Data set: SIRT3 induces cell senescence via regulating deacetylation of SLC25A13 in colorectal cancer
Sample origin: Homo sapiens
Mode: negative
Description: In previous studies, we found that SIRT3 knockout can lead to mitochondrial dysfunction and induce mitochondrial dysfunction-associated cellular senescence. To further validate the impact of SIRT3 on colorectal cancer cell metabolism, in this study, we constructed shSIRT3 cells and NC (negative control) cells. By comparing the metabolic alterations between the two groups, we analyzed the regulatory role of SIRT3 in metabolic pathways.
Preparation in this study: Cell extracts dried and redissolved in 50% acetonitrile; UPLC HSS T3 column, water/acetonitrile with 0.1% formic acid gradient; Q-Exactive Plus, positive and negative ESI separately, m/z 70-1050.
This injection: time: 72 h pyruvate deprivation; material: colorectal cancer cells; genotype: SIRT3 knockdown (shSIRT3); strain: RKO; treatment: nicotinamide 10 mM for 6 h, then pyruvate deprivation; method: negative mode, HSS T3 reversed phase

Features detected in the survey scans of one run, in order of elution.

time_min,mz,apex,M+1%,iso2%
13.36,215.127,2.1e5,-,-
13.36,395.151,2.1e5,-,-
13.36,232.083,2.1e5,-,-
13.36,682.594,2.1e5,-,-
13.36,205.071,2.0e5,-,-
13.36,166.060,1.9e5,-,-
13.36,148.061,1.9e5,-,-
13.36,281.065,1.9e5,-,-
13.36,197.117,1.8e5,-,-
13.38,131.035,1.6e6,7,-
13.38,107.043,1.4e6,-,-
13.38,157.050,1.0e6,-,-
13.38,133.050,8.3e5,-,-
13.38,248.972,6.9e5,-,-
13.38,489.275,6.9e5,-,-
13.38,213.088,6.3e5,-,-
13.38,225.088,4.3e5,-,-
13.38,381.245,3.4e5,-,-
13.38,658.387,3.4e5,-,-
13.38,335.245,3.2e5,-,-
13.38,196.061,2.5e5,-,-
13.38,146.034,2.5e5,-,-
13.38,159.029,2.5e5,-,-
13.38,174.077,2.4e5,-,-
13.38,115.959,2.3e5,-,-
13.38,187.105,1.8e5,-,-
13.38,108.038,1.8e5,-,-
13.38,425.256,1.7e5,-,-
13.39,329.247,1.1e6,26,-
13.39,130.039,9.3e5,-,-
13.39,429.172,8.5e5,-,-
13.39,107.036,3.3e5,-,-
13.39,731.627,2.3e5,-,-
13.41,196.970,3.6e5,-,-
13.41,205.965,3.4e5,-,-
13.41,91.028,2.4e5,-,-
13.43,194.972,6.6e5,-,-
13.43,183.933,6.2e5,-,-
13.43,136.890,3.5e5,-,-
13.43,203.938,3.4e5,-,-
13.44,182.987,4.1e5,-,-
13.44,228.993,2.6e5,-,-
13.46,173.924,1.5e6,-,-
13.46,353.214,1.5e6,-,-
13.46,865.499,1.2e6,62,20
13.46,293.178,1.2e6,-,-
13.46,904.615,1.1e6,55,-
13.46,367.230,9.3e5,-,-
13.46,269.121,7.9e5,-,-
13.46,269.130,7.8e5,-,-
13.46,773.532,7.1e5,-,-
13.46,878.599,5.5e5,-,-
13.46,283.109,3.1e5,-,-
13.46,793.532,2.8e5,-,-
13.46,747.494,2.6e5,-,-
13.46,788.578,2.2e5,-,-
13.46,764.578,2.0e5,-,-
13.47,857.515,2.2e6,53,27
13.47,619.286,2.2e6,34,-
13.47,628.217,2.1e6,-,-
13.47,709.607,1.9e6,47,-
13.47,187.940,1.9e6,-,-
13.47,339.856,1.8e6,-,-
13.47,145.940,1.7e6,-,-
13.47,211.913,1.3e6,-,-
13.47,232.930,1.3e6,-,-
13.47,323.871,1.3e6,-,-
13.47,359.844,1.2e6,-,-
13.47,299.918,1.1e6,-,-
13.47,206.920,1.1e6,-,-
13.47,619.219,1.0e6,-,-
13.47,483.271,9.8e5,-,-
13.47,102.921,8.8e5,-,-
13.47,191.945,8.5e5,-,-
13.47,390.870,8.2e5,-,-
13.47,569.271,8.0e5,-,-
13.47,353.862,7.5e5,-,-
13.47,129.974,7.5e5,-,-
13.47,229.936,7.1e5,-,-
13.47,507.271,7.0e5,-,-
13.47,158.977,6.1e5,-,-
13.47,555.271,5.9e5,-,-
13.47,528.272,5.6e5,-,-
13.47,146.960,5.4e5,-,-
13.47,506.287,5.3e5,-,-
13.47,348.869,5.2e5,-,-
13.47,163.912,4.6e5,-,-
13.47,552.272,4.4e5,-,-
13.47,582.281,4.3e5,-,-
13.47,469.255,4.2e5,-,-
13.47,536.297,4.2e5,-,-
13.47,360.880,4.0e5,-,-
13.47,533.286,3.8e5,-,-
13.47,233.935,3.6e5,-,-
13.47,824.542,3.4e5,-,-
13.47,855.656,3.0e5,-,-
13.47,119.922,3.0e5,-,-
13.47,186.932,2.9e5,-,-
13.47,746.500,2.4e5,-,-
13.47,526.256,2.0e5,-,-
13.49,578.216,2.1e6,24,-
13.49,148.937,1.8e6,-,-
13.49,810.526,1.7e6,43,12
13.49,748.510,1.7e6,39,-
13.49,624.222,1.6e6,25,-
13.49,800.542,1.5e6,-,-
13.49,91.919,1.3e6,-,-
13.49,522.282,1.1e6,-,-
13.49,524.297,1.0e6,-,-
13.49,148.917,9.9e5,-,-
13.49,196.920,9.5e5,-,-
13.49,760.511,8.2e5,42,27
13.49,621.302,7.7e5,-,-
13.49,552.328,6.6e5,-,-
13.49,150.933,5.9e5,-,-
13.49,558.281,5.7e5,-,-
13.49,590.344,5.7e5,-,-
13.49,750.524,5.6e5,25,-
13.49,281.247,5.5e5,-,-
13.49,719.531,5.5e5,-,-
13.49,745.550,5.3e5,45,-
13.49,861.547,4.8e5,-,-
13.49,595.287,4.7e5,-,-
13.49,688.489,4.5e5,45,-
13.49,715.509,4.4e5,-,-
13.49,102.931,4.1e5,-,-
13.49,98.905,3.9e5,-,-
13.49,511.303,3.5e5,-,-
13.49,827.561,3.5e5,-,-
13.49,564.328,3.3e5,-,-
13.49,435.250,3.0e5,-,-
13.49,541.287,2.7e5,-,-
13.49,686.474,2.6e5,-,-
13.49,762.562,2.6e5,-,-
13.49,476.276,1.8e5,-,-
13.49,807.583,1.7e5,-,-
13.50,568.360,1.6e6,30,-
13.50,228.903,1.3e6,-,-
13.50,355.848,1.1e6,-,-
13.50,309.855,1.0e6,-,-
13.50,206.971,8.2e5,-,-
13.50,182.918,4.6e5,-,-
13.50,311.850,3.4e5,-,-
13.50,790.556,3.0e5,-,-
13.50,724.147,2.8e5,-,-
13.50,334.879,1.8e5,-,-
13.50,948.486,1.7e5,-,-
13.50,798.526,1.7e5,-,-
13.52,159.885,1.9e6,-,-
13.52,258.915,1.7e6,-,-
13.52,123.900,8.9e5,-,-
13.52,484.787,8.6e5,-,-
13.52,161.883,8.2e5,-,-
13.52,128.958,6.2e5,-,-
13.52,153.898,4.9e5,-,-
13.52,404.844,4.6e5,-,-
13.52,170.869,3.3e5,-,-
13.52,163.880,2.8e5,-,-
13.52,172.866,2.1e5,-,-
13.52,326.845,2.0e5,-,-
13.53,189.856,2.2e6,-,-
13.53,136.861,1.6e6,-,-
13.53,87.923,1.3e6,-,-
13.53,199.885,1.1e6,-,-
13.53,180.917,8.8e5,-,-
13.53,222.912,8.5e5,-,-
13.53,163.927,7.1e5,-,-
13.53,141.866,7.0e5,-,-
13.53,357.843,3.7e5,-,-
13.53,275.905,3.6e5,-,-
13.53,96.835,3.3e5,-,-
13.53,686.258,3.2e5,-,-
13.53,138.858,3.2e5,-,-
13.53,339.861,3.1e5,-,-
13.53,455.785,3.1e5,-,-
13.53,312.858,2.3e5,-,-
13.53,351.852,2.3e5,-,-
13.53,185.864,2.2e5,-,-
13.53,213.882,2.2e5,-,-
13.53,635.258,2.1e5,-,-
13.53,143.937,1.9e5,-,-
13.53,347.871,1.9e5,-,-
13.53,113.987,1.9e5,-,-
13.55,134.045,1.7e6,-,-
13.55,188.931,1.6e6,-,-
13.55,349.866,1.4e6,17,-
13.55,353.847,1.3e6,-,-
13.55,102.947,1.2e6,-,-
13.55,334.862,9.2e5,-,-
13.55,482.787,7.5e5,-,-
13.55,187.927,7.3e5,-,-
13.55,343.819,4.4e5,-,-
13.55,191.853,4.2e5,-,-
13.55,119.913,4.1e5,-,-
13.55,205.922,3.4e5,-,-
13.55,170.882,3.1e5,-,-
13.55,481.791,2.2e5,-,-
13.55,369.841,2.1e5,-,-
13.55,225.908,2.0e5,-,-
13.55,345.818,1.7e5,-,-
13.55,556.717,1.7e5,-,-
13.56,182.895,5.0e5,-,-
13.56,144.941,4.5e5,-,-
13.56,141.911,4.4e5,-,-
13.56,241.071,4.0e5,-,-
13.56,101.923,3.3e5,-,-
13.56,126.879,1.9e5,-,-
13.56,158.044,1.9e5,-,-
13.56,155.872,1.8e5,-,-
13.56,138.905,1.7e5,-,-
13.58,180.898,1.5e6,-,-
13.58,248.079,1.1e6,25,-
13.58,326.829,7.4e5,-,-
13.58,191.927,4.2e5,-,-
13.58,159.877,2.7e5,-,-
13.58,554.717,2.4e5,-,-
13.58,466.815,1.8e5,-,-
13.60,122.892,1.5e6,-,-
13.60,168.885,1.2e6,-,-
13.60,370.837,8.2e5,-,-
13.60,212.883,8.1e5,-,-
13.60,143.863,3.6e5,-,-
13.60,453.784,3.3e5,-,-
13.60,306.867,2.5e5,-,-
13.60,499.778,1.8e5,-,-
13.60,366.856,1.7e5,-,-
13.60,480.792,1.7e5,-,-
13.61,308.863,1.7e6,-,-
13.61,105.934,8.1e5,-,-
13.61,178.976,6.7e5,-,-
13.61,325.853,5.2e5,-,-
13.61,310.863,5.1e5,-,-
13.61,342.842,2.8e5,-,-
13.61,408.787,2.3e5,-,-
13.61,299.823,1.7e5,-,-
13.63,321.871,4.8e5,-,-
13.63,136.908,3.7e5,-,-
13.63,292.895,2.2e5,-,-
13.63,234.760,2.0e5,-,-
13.64,297.826,5.8e5,-,-
13.64,232.763,2.7e5,-,-
13.64,298.834,2.5e5,-,-
13.64,188.948,2.2e5,-,-
13.66,195.904,1.9e6,-,-
13.66,239.902,1.5e6,-,-
13.66,186.896,8.2e5,-,-
13.66,314.816,2.9e5,-,-
13.66,188.893,2.6e5,-,-
13.66,230.765,1.9e5,-,-
13.66,161.874,1.9e5,-,-
13.66,337.875,1.8e5,-,-
13.67,213.915,6.1e5,-,-
13.67,124.889,4.9e5,-,-
13.67,561.538,2.8e5,36,-
13.69,240.901,5.4e5,-,-
13.71,324.845,8.0e5,-,-
13.71,197.901,7.7e5,-,-
13.71,199.898,2.8e5,-,-
13.72,217.864,1.8e6,-,-
13.72,225.896,1.7e6,-,-
13.72,224.920,1.5e6,-,-
13.72,242.886,1.5e6,-,-
13.72,144.922,1.3e6,-,-
13.72,214.891,6.5e5,-,-
13.72,227.893,6.1e5,-,-
13.72,244.883,4.7e5,-,-
13.72,247.891,3.4e5,-,-
13.72,341.835,2.8e5,-,-
13.72,219.861,2.6e5,-,-
13.72,125.871,2.0e5,-,-
13.72,604.903,1.8e5,-,-
13.74,286.895,1.8e6,-,-
13.74,251.845,1.7e6,-,-
13.74,269.905,1.5e6,-,-
13.74,232.857,1.4e6,-,-
13.74,241.910,1.1e6,-,-
13.74,278.864,1.1e6,-,-
13.74,258.901,9.8e5,-,-
13.74,307.843,9.6e5,16,-
13.74,234.854,8.9e5,-,-
13.74,231.881,7.4e5,-,-
13.74,261.874,7.4e5,-,-
13.74,226.823,4.5e5,-,-
13.74,204.862,3.5e5,-,-
13.74,233.878,2.9e5,-,-
13.74,201.904,2.5e5,-,-
13.74,206.859,2.4e5,-,-
13.74,216.888,2.3e5,-,-
13.74,324.833,2.2e5,-,-
13.75,134.893,2.0e6,-,-
13.75,222.828,1.5e6,-,-
13.75,224.826,1.5e6,-,-
13.75,116.919,1.4e6,-,-
13.75,278.840,6.8e5,-,-
13.75,235.843,2.9e5,-,-
13.75,254.990,2.3e5,-,-
13.75,784.147,2.1e5,-,-
13.75,233.842,1.9e5,-,-
13.77,118.931,9.6e5,-,-
13.77,129.934,4.3e5,-,-
13.79,199.803,2.1e6,-,-
13.79,163.896,1.6e6,-,-
13.79,96.968,1.2e6,-,-
13.79,132.922,1.0e6,-,-
13.79,165.893,4.6e5,-,-
13.79,153.867,4.1e5,-,-
13.79,241.792,3.3e5,-,-
13.79,494.788,3.2e5,-,-
13.79,243.789,2.8e5,-,-
13.79,364.782,2.8e5,-,-
13.79,466.793,2.6e5,-,-
13.79,206.823,2.5e5,-,-
13.79,171.930,2.0e5,-,-
13.80,280.824,6.2e5,-,-
13.80,201.800,4.7e5,-,-
13.80,362.782,3.5e5,-,-
13.80,358.840,2.8e5,-,-
13.80,172.862,2.4e5,-,-
13.80,193.814,2.2e5,-,-
13.80,155.864,2.1e5,-,-
13.80,377.790,1.9e5,-,-
13.80,263.771,1.9e5,-,-
13.80,420.788,1.7e5,-,-
13.80,261.774,1.7e5,-,-
13.82,199.849,1.8e6,24,-
13.82,297.732,1.6e6,-,-
13.82,257.855,1.6e6,-,-
13.82,234.818,1.6e6,-,-
13.82,314.783,1.5e6,-,-
13.82,295.735,1.2e6,-,-
13.82,136.890,1.1e6,-,-
13.82,100.924,8.6e5,-,-
13.82,333.780,7.2e5,-,-
13.82,299.729,7.1e5,-,-
13.82,189.849,7.1e5,-,-
13.82,142.927,6.8e5,-,-
13.82,288.858,6.8e5,-,-
13.82,201.857,6.3e5,-,-
13.82,244.847,6.2e5,-,-
13.82,357.780,5.6e5,-,-
13.82,433.704,5.0e5,-,-
13.82,184.914,4.8e5,-,-
13.82,196.893,4.5e5,-,-
13.82,135.893,4.0e5,-,-
13.82,97.929,3.8e5,-,-
13.82,203.843,3.0e5,-,-
13.82,191.845,2.6e5,-,-
13.82,174.862,2.6e5,-,-
13.82,198.863,2.5e5,-,-
13.82,220.848,2.4e5,-,-
13.82,257.845,2.3e5,-,-
13.82,262.858,2.3e5,-,-
13.82,384.764,2.1e5,-,-
13.82,403.785,2.0e5,-,-
13.82,323.751,2.0e5,-,-
13.82,215.844,2.0e5,-,-
13.82,255.861,1.9e5,-,-
13.82,183.933,1.8e5,-,-
13.82,98.937,1.8e5,-,-
13.84,113.924,1.8e6,-,-
13.84,287.775,1.6e6,25,-
13.84,145.922,1.4e6,-,-
13.84,256.845,1.4e6,-,-
13.84,387.699,9.3e5,-,-
13.84,212.909,7.8e5,-,-
13.84,259.855,7.1e5,-,-
13.84,379.785,6.4e5,-,-
13.84,246.885,6.3e5,-,-
13.84,306.748,6.3e5,21,30
13.84,233.855,6.1e5,-,-
13.84,341.717,6.0e5,-,-
13.84,361.775,5.7e5,-,-
13.84,246.863,5.5e5,-,-
13.84,101.932,4.9e5,-,-
13.84,296.819,4.5e5,-,-
13.84,205.860,4.3e5,-,-
13.84,423.676,4.1e5,-,-
13.84,406.673,3.6e5,-,-
13.84,171.969,3.6e5,-,-
13.84,335.911,3.3e5,-,-
13.84,258.855,3.2e5,-,-
13.84,285.780,3.1e5,-,-
13.84,315.782,2.9e5,-,-
13.84,374.782,2.9e5,-,-
13.84,388.799,2.9e5,-,-
13.84,318.815,2.8e5,-,-
13.84,283.780,2.8e5,-,-
13.84,324.751,2.6e5,-,-
13.84,282.821,2.6e5,-,-
13.84,264.858,2.5e5,-,-
13.84,407.779,2.5e5,-,-
13.84,133.922,2.4e5,-,-
13.84,320.773,2.4e5,-,-
13.84,731.861,2.3e5,-,-
13.84,228.852,2.2e5,-,-
13.84,157.899,1.9e5,-,-
13.84,208.823,1.9e5,-,-
13.84,576.908,1.8e5,-,-
13.84,241.757,1.7e5,-,-
13.85,91.002,1.0e6,-,-
